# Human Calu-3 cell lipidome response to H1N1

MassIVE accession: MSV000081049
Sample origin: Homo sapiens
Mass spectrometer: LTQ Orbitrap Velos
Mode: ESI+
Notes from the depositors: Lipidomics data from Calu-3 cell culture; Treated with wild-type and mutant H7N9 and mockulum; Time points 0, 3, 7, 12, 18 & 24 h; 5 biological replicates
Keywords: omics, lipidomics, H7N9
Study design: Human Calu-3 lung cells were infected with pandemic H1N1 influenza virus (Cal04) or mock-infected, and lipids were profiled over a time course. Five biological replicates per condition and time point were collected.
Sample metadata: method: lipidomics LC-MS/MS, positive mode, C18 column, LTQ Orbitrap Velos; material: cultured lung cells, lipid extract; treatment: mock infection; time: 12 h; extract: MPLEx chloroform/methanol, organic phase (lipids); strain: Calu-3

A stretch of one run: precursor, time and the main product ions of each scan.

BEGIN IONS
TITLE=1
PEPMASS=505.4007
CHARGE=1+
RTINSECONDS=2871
176.1245 8
183.9958 10
224.1180 17
227.0635 14
236.1766 17
266.2465 9
361.1926 23
443.7413 12
460.2033 22
469.3586 18
473.4453 9
487.5307 100
488.4835 47
489.3111 13
END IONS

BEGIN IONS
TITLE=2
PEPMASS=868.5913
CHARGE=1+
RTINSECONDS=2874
500.1519 9
523.4138 10
683.8960 15
685.5751 100
686.6333 23
754.0981 9
770.7352 15
783.8037 12
809.2892 41
810.3605 13
812.6095 11
824.6840 10
832.8164 13
850.7279 41
END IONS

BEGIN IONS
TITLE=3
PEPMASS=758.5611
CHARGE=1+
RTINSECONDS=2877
183.9807 100
185.0242 30
186.0105 11
604.6511 4
699.5148 4
END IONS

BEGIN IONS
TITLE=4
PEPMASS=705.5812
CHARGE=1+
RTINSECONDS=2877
184.0098 100
185.0103 28
186.0144 13
687.6151 12
END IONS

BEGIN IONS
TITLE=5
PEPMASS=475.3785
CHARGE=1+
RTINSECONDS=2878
155.1049 36
162.0883 47
209.1296 28
278.0561 54
289.1681 51
303.2066 76
307.1292 23
316.0741 27
321.2570 74
331.1891 45
363.3158 28
456.8071 91
457.5287 59
458.9347 100
END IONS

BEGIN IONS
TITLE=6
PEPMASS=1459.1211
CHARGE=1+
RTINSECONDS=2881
703.6247 55
704.4163 2
717.5842 3
756.5939 81
757.4033 3
770.5874 8
859.6777 2
939.0450 5
939.6709 100
END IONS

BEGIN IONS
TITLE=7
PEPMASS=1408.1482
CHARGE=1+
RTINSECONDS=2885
686.6566 3
703.6443 69
704.6333 100
705.6396 38
717.7628 3
718.6841 4
719.7053 2
886.6982 42
887.7201 72
888.7170 33
END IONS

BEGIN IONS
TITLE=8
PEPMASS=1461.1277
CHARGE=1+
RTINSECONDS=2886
703.6367 42
704.6160 49
705.5846 8
718.7657 2
756.6148 55
757.6063 65
758.5721 18
770.7258 6
771.6183 8
772.6519 3
939.6757 64
940.6606 100
941.6335 31
1401.1759 2
END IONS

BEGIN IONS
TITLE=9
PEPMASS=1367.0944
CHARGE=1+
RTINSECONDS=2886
664.5724 100
678.5603 8
685.6980 2
703.5875 58
717.6763 5
846.9611 5
847.6327 77
886.7006 6
END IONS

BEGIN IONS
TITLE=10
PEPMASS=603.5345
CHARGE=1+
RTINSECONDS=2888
135.1144 2
149.0496 2
151.1420 2
163.1740 2
245.2037 2
247.1968 4
263.2543 3
265.2162 29
313.3481 3
319.2643 6
321.3079 7
341.3221 27
529.5747 6
603.5397 100
END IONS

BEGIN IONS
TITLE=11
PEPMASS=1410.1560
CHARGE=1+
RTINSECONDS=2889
98.9841 4
104.1069 2
124.9996 10
184.0729 100
185.0765 21
186.0771 11
1297.6270 2
END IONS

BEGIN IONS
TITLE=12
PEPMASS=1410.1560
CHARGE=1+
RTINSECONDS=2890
687.6146 3
688.6864 3
703.6818 30
704.6372 65
705.6436 100
706.6313 74
707.6207 26
719.7488 4
720.7325 4
886.9849 10
887.8336 39
888.7465 73
889.7260 81
890.7878 39
END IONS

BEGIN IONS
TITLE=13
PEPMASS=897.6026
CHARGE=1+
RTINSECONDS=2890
615.7000 16
637.7219 100
638.6242 10
645.6756 24
655.7270 43
714.9167 15
767.8256 16
799.6827 15
811.5881 26
833.7263 15
839.5122 20
861.8387 14
879.6487 33
880.7909 18
END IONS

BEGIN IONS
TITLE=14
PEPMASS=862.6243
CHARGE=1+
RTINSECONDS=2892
208.0210 4
284.7011 15
424.5081 16
520.6583 38
538.5846 7
586.6470 12
767.7831 14
844.9044 100
END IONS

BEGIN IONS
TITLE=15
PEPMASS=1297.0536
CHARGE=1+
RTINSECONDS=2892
104.1070 33
124.9997 4
184.0730 100
594.4844 26
END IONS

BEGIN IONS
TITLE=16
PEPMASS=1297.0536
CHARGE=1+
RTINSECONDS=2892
576.5585 5
594.4901 97
595.5308 2
608.5707 10
703.5784 100
717.6429 2
718.5150 2
777.6244 44
806.6775 27
END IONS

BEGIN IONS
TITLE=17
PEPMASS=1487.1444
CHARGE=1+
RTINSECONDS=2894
703.6499 39
704.6577 39
705.6597 7
717.7458 2
730.6098 2
782.6600 53
783.6577 70
784.6505 16
796.6501 5
797.6844 7
886.7556 2
965.6753 61
966.7091 100
967.7228 24
END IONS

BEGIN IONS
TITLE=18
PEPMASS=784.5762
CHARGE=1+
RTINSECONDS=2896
183.9969 100
185.0042 38
186.1649 11
207.9565 2
503.2953 3
510.4472 2
522.5432 5
577.6749 5
685.1284 3
697.6362 5
724.5365 3
END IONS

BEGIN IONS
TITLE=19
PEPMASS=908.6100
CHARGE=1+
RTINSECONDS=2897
184.0731 16
250.2547 5
264.2678 7
328.9582 45
329.9597 100
330.9607 18
388.0315 32
389.0333 82
390.0349 17
407.0448 13
695.4483 9
707.4607 21
725.4633 10
849.4561 5
END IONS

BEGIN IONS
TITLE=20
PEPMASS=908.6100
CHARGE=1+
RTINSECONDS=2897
329.0250 4
329.9734 10
330.9023 10
388.0873 17
389.0137 31
390.0626 11
725.7614 11
820.4562 6
848.8387 7
849.6208 100
850.4828 33
872.1202 7
890.2223 4
891.7711 8
END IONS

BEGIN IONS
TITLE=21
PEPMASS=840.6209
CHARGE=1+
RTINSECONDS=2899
184.0936 30
238.7575 34
525.4873 52
558.3368 27
653.9639 44
655.5149 45
662.4493 39
670.4224 26
679.6122 37
698.5204 30
752.5565 39
766.6326 100
805.6942 58
822.4092 43
END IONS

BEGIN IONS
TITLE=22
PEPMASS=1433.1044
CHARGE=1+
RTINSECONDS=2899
703.6328 55
717.6389 3
727.6418 2
728.7152 2
729.9653 3
730.6176 74
744.6497 7
913.6260 100
914.2854 3
1081.5165 3
END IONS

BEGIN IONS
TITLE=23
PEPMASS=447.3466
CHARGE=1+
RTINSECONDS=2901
141.0133 25
184.1129 12
288.1138 3
289.2196 73
319.3661 4
345.1265 5
430.2847 6
431.1786 100
END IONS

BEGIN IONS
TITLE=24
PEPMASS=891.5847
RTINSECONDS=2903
335.0925 21
342.1185 8
346.3076 8
607.3175 11
622.2852 9
625.5216 12
629.6367 31
630.6863 28
631.5424 100
664.7495 11
804.7379 13
845.5883 9
873.5781 33
874.3613 16
END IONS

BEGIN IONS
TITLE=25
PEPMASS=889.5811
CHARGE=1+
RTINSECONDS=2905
345.2712 4
583.6472 11
605.3221 7
629.7534 100
690.4750 6
704.6759 5
706.9828 6
746.6935 8
773.7704 6
811.7372 6
833.8962 4
857.6256 4
871.5686 33
872.3488 4
END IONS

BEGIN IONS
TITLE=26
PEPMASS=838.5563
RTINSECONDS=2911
184.1119 9
572.5021 29
605.2189 11
620.4470 21
621.3640 16
685.2544 17
720.9943 13
722.4647 11
740.6987 15
741.9281 20
744.6022 7
779.6277 8
806.5186 10
820.6896 100
END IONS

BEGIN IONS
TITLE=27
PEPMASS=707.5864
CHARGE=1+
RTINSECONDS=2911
124.9999 3
184.0729 100
185.0766 28
186.0773 22
187.0807 6
END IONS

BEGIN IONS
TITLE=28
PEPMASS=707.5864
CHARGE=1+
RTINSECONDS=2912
184.0003 100
184.9846 30
186.0289 32
187.0736 6
249.0836 3
253.2752 3
525.2845 5
561.6237 4
583.7023 4
619.3097 3
666.4376 3
680.4673 5
689.7295 14
698.6971 4
END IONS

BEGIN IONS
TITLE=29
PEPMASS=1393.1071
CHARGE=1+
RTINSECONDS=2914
688.5360 2
689.7171 7
690.6235 100
703.6030 57
704.6796 14
717.7150 3
871.7805 2
872.7668 8
873.6622 70
886.7152 4
END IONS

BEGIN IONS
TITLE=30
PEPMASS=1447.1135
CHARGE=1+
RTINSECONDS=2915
664.5688 31
665.6200 9
678.5387 5
690.6843 14
691.6115 6
703.6844 59
744.6124 70
756.5981 8
758.7260 7
782.6413 30
783.6661 9
796.7051 6
927.6234 100
928.2959 8
END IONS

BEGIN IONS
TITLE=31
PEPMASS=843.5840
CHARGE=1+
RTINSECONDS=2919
484.2944 21
520.5328 24
557.3878 38
644.7018 30
660.7762 94
661.4874 100
698.7784 30
706.3844 28
714.5532 26
745.6597 53
763.9552 24
784.4491 59
802.8245 31
825.8500 47
END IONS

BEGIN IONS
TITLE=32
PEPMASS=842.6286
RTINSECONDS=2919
183.9651 55
429.3849 16
464.2246 17
619.5424 13
659.4871 35
719.0366 14
723.6917 46
747.4814 17
768.6073 58
782.6160 43
783.6650 25
784.5250 18
786.4415 40
824.4999 100
END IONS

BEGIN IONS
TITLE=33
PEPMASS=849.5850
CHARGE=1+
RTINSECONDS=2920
120.9659 15
125.0984 5
184.0728 28
189.1666 5
222.0132 100
223.0173 7
329.9624 7
523.4528 6
622.0334 5
646.7554 5
650.5176 18
751.5630 12
809.7410 6
840.3177 5
END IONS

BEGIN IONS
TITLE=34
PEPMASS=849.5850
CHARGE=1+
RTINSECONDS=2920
491.3679 37
521.3536 37
588.6680 49
650.4135 35
665.5048 78
696.5880 46
700.4491 75
707.6676 100
721.5413 40
725.5437 68
748.7740 53
760.6344 37
806.7444 44
831.7104 73
END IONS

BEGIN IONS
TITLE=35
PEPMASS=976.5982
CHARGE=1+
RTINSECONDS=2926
274.0328 25
323.2332 16
325.1904 15
451.3576 9
599.6274 17
656.2227 13
716.6064 100
792.6776 11
793.7310 15
811.5048 13
890.6487 11
948.7202 11
958.1523 23
961.8297 10
END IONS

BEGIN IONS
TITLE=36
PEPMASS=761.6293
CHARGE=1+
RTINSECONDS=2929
183.9768 100
185.0841 10
479.2919 4
505.5020 4
575.6166 5
576.6163 46
604.6877 4
620.6483 6
663.4611 26
701.6056 5
703.5529 33
719.3322 4
743.7379 13
744.4236 3
END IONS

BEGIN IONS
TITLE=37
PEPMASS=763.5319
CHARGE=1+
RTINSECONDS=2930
184.0730 52
185.0764 9
297.1646 2
325.1581 19
327.1743 3
343.1689 5
345.1837 7
578.5210 14
665.4548 100
END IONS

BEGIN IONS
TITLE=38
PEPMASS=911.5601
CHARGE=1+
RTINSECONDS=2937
282.9835 46
629.6199 19
651.5741 100
652.2371 3
669.6200 5
END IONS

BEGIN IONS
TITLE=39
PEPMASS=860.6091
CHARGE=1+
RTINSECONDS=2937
120.9659 9
173.8528 3
184.0729 100
185.0768 13
186.0773 7
207.9977 67
262.0500 22
279.9057 3
283.0213 5
326.6871 3
418.2870 4
653.5447 16
675.5326 15
760.8130 3
END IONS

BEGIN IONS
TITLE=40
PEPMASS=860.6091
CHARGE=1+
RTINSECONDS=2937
183.9968 35
208.0498 82
442.4430 39
519.3704 27
603.6587 44
653.7032 90
675.5797 75
684.2836 24
693.6693 83
722.3904 33
725.7819 29
773.6893 100
838.9866 66
842.8448 27
END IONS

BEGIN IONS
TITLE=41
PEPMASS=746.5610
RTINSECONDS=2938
184.0288 100
185.0740 18
562.5391 2
621.7035 3
622.5837 5
END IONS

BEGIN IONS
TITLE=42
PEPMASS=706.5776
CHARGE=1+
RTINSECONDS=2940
184.0442 100
185.0519 14
186.0550 10
688.7125 7
END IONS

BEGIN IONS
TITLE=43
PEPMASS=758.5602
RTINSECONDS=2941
184.0081 100
184.9884 27
186.0883 10
361.1768 2
END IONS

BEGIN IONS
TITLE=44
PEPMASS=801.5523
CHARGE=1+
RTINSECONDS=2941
120.9657 4
184.0730 100
185.0766 9
209.8395 2
339.2903 4
342.3130 3
444.2267 2
459.2478 4
460.2526 6
461.2619 13
462.2660 17
463.2698 11
724.3772 3
783.4460 2
END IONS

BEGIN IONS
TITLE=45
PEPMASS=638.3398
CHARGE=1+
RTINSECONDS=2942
147.1168 2
184.0734 4
337.0234 9
338.0266 3
393.0861 14
394.0897 12
432.1787 2
469.1168 3
470.1211 5
525.1793 14
526.1828 41
581.2416 13
582.2458 100
END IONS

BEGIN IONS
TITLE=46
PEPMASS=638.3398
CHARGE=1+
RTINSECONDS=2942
432.2469 2
526.2704 3
581.3293 15
582.2670 100
END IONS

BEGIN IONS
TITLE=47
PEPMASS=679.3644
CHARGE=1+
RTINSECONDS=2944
183.9971 100
184.9839 30
275.3114 9
367.2278 19
391.2680 7
498.4500 9
539.4933 13
587.3199 6
623.2585 32
635.7061 15
642.2826 7
661.6011 11
662.5690 28
664.5480 6
END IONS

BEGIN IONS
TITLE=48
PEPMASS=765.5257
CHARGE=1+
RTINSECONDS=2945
184.0721 13
346.3780 4
481.2130 5
482.2699 6
582.5592 29
592.7365 4
623.7866 5
624.6667 11
625.6095 9
667.5776 100
668.7933 4
706.4570 5
747.1853 11
747.9985 7
END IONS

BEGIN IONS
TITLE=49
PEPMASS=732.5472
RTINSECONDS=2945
184.0320 100
185.0535 15
186.1597 2
672.6215 5
713.7139 7
716.4691 2
END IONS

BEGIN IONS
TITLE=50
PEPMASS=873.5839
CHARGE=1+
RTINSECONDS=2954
195.1140 8
283.1425 29
549.6824 7
578.1375 7
589.8448 11
591.7461 42
612.0312 7
613.6050 100
688.6873 21
784.7709 7
786.5763 12
806.5029 8
817.5768 10
855.8771 8
END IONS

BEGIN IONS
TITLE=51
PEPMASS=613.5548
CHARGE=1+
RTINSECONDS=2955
157.0419 8
171.1196 8
185.1453 7
203.1703 29
227.2444 7
269.1892 100
271.2220 17
287.2578 24
291.3132 8
309.3074 18
327.2923 8
343.2972 14
345.4178 11
381.3598 8
END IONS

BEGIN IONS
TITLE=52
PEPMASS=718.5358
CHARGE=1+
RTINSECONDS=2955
184.0492 100
185.1103 3
564.7159 2
577.4742 3
699.7152 2
END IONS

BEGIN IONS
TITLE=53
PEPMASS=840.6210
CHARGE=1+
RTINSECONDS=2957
184.0059 100
377.8207 8
478.4532 7
480.4341 12
635.4290 9
655.4930 64
699.4231 13
742.6088 8
755.4512 15
762.5526 7
779.5865 6
781.6112 45
822.8335 45
823.6904 28
END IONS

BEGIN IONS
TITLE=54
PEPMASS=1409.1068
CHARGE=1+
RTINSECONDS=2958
685.6648 2
703.6249 59
705.9186 5
706.6082 64
707.3737 4
717.7460 3
720.7047 7
886.8167 2
889.6682 100
END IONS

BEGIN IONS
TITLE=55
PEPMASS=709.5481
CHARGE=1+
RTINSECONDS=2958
124.9997 3
184.0730 100
185.0767 37
186.0774 30
187.0808 4
END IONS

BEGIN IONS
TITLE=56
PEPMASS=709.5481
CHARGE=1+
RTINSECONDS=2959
184.0226 100
185.0036 43
186.0207 34
187.1150 5
709.5531 5
END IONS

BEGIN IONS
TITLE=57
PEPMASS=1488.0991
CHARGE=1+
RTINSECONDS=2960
706.5767 85
707.5989 3
720.5945 10
782.0172 4
782.6368 100
783.6079 6
784.7433 4
796.6328 12
889.5967 6
965.6506 6
966.7288 5
967.7227 4
1429.2031 5
END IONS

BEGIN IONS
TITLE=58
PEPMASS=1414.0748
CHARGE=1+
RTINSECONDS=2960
706.6588 91
707.6071 100
708.5706 23
720.5886 13
721.6244 16
722.6033 4
889.6395 5
890.6779 7
891.6073 2
1354.2007 4
1355.2310 2
END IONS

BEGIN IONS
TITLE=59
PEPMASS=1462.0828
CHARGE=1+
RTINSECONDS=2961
705.8496 4
706.5566 77
720.5445 12
756.5922 100
757.6799 4
758.6694 3
770.6658 13
889.6837 5
939.7052 7
940.7841 3
941.6953 3
1403.0876 6
END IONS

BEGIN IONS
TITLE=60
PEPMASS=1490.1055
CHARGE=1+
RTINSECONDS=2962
706.5894 63
707.5795 64
708.6021 15
720.6323 9
721.6159 10
782.6110 66
783.6191 100
784.6368 23
796.6798 8
797.6536 15
889.6111 4
890.6627 4
966.6855 6
1430.1632 6
END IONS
